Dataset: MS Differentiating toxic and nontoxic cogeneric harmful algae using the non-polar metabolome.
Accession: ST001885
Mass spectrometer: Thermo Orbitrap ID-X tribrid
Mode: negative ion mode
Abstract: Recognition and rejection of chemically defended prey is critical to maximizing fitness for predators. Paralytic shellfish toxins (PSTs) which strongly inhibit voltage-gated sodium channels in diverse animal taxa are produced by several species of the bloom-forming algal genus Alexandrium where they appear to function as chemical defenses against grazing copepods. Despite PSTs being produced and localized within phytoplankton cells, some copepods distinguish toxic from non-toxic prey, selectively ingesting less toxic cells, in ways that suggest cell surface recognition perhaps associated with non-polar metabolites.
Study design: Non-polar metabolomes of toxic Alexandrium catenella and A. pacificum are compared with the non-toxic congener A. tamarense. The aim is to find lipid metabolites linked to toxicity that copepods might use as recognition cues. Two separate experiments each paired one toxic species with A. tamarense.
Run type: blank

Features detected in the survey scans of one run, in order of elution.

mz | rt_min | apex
205.009 | 3.02 | 4.0e4
395.015 | 3.03 | 4.8e4
368.999 | 3.04 | 8.0e4
737.452 | 3.04 | 5.9e4
339.007 | 3.05 | 5.2e4
593.082 | 3.05 | 4.4e4
595.038 | 3.06 | 4.1e4
737.043 | 3.06 | 4.0e4
337.029 | 3.07 | 9.6e4
351.008 | 3.07 | 7.9e4
449.023 | 3.07 | 6.7e4
659.014 | 3.07 | 4.5e4
427.021 | 3.07 | 4.3e4
386.989 | 3.08 | 5.8e4
613.029 | 3.08 | 4.9e4
641.023 | 3.08 | 4.6e4
617.024 | 3.08 | 4.4e4
465.432 | 3.08 | 9.4e4
464.879 | 3.08 | 6.4e4
374.989 | 3.08 | 5.7e4
545.043 | 3.08 | 5.4e4
348.992 | 3.08 | 5.3e4
1162.920 | 3.08 | 5.3e4
765.036 | 3.08 | 5.1e4
695.032 | 3.08 | 4.9e4
577.031 | 3.08 | 4.8e4
289.008 | 3.08 | 4.3e4
803.034 | 3.08 | 4.2e4
1312.911 | 3.08 | 4.2e4
306.919 | 3.08 | 4.1e4
361.009 | 3.08 | 4.1e4
293.176 | 3.09 | 1.1e5
479.448 | 3.09 | 1.1e5
514.894 | 3.09 | 8.8e4
396.891 | 3.09 | 8.0e4
430.929 | 3.09 | 7.7e4
505.333 | 3.09 | 7.6e4
645.056 | 3.09 | 6.7e4
715.039 | 3.09 | 6.2e4
533.865 | 3.09 | 6.1e4
294.953 | 3.09 | 6.0e4
331.002 | 3.09 | 5.9e4
319.002 | 3.09 | 5.6e4
615.027 | 3.09 | 5.6e4
430.996 | 3.09 | 5.5e4
595.021 | 3.09 | 5.5e4
597.054 | 3.09 | 5.4e4
643.039 | 3.09 | 5.2e4
617.004 | 3.09 | 5.0e4
254.990 | 3.09 | 4.9e4
629.043 | 3.09 | 4.7e4
398.887 | 3.09 | 4.7e4
537.490 | 3.09 | 4.6e4
388.985 | 3.09 | 4.4e4
539.036 | 3.09 | 4.4e4
381.017 | 3.09 | 4.3e4
627.028 | 3.09 | 4.1e4
629.060 | 3.09 | 4.1e4
403.021 | 3.09 | 4.1e4
529.068 | 3.09 | 4.1e4
593.515 | 3.10 | 1.1e5
418.158 | 3.10 | 1.0e5
378.918 | 3.10 | 9.2e4
174.829 | 3.10 | 8.5e4
231.932 | 3.10 | 7.7e4
172.832 | 3.10 | 7.6e4
582.880 | 3.10 | 7.6e4
325.184 | 3.10 | 7.2e4
656.885 | 3.10 | 6.5e4
481.463 | 3.10 | 6.3e4
242.944 | 3.10 | 5.5e4
498.917 | 3.10 | 5.5e4
650.868 | 3.10 | 5.2e4
543.047 | 3.10 | 5.0e4
643.059 | 3.10 | 5.0e4
604.461 | 3.10 | 4.9e4
746.543 | 3.10 | 4.9e4
329.901 | 3.10 | 4.7e4
567.007 | 3.10 | 4.7e4
495.009 | 3.10 | 4.5e4
267.007 | 3.10 | 4.5e4
751.020 | 3.10 | 4.3e4
566.903 | 3.10 | 4.3e4
202.994 | 3.10 | 4.2e4
397.369 | 3.10 | 4.1e4
464.998 | 3.10 | 4.1e4
541.031 | 3.10 | 4.1e4
180.862 | 3.11 | 1.1e5
310.931 | 3.11 | 7.6e4
178.865 | 3.11 | 7.6e4
401.005 | 3.11 | 7.4e4
485.005 | 3.11 | 7.3e4
537.465 | 3.11 | 6.7e4
1212.917 | 3.11 | 6.7e4
399.184 | 3.11 | 6.5e4
517.011 | 3.11 | 6.3e4
465.877 | 3.11 | 6.2e4
375.273 | 3.11 | 6.1e4
389.005 | 3.11 | 6.0e4
463.023 | 3.11 | 5.8e4
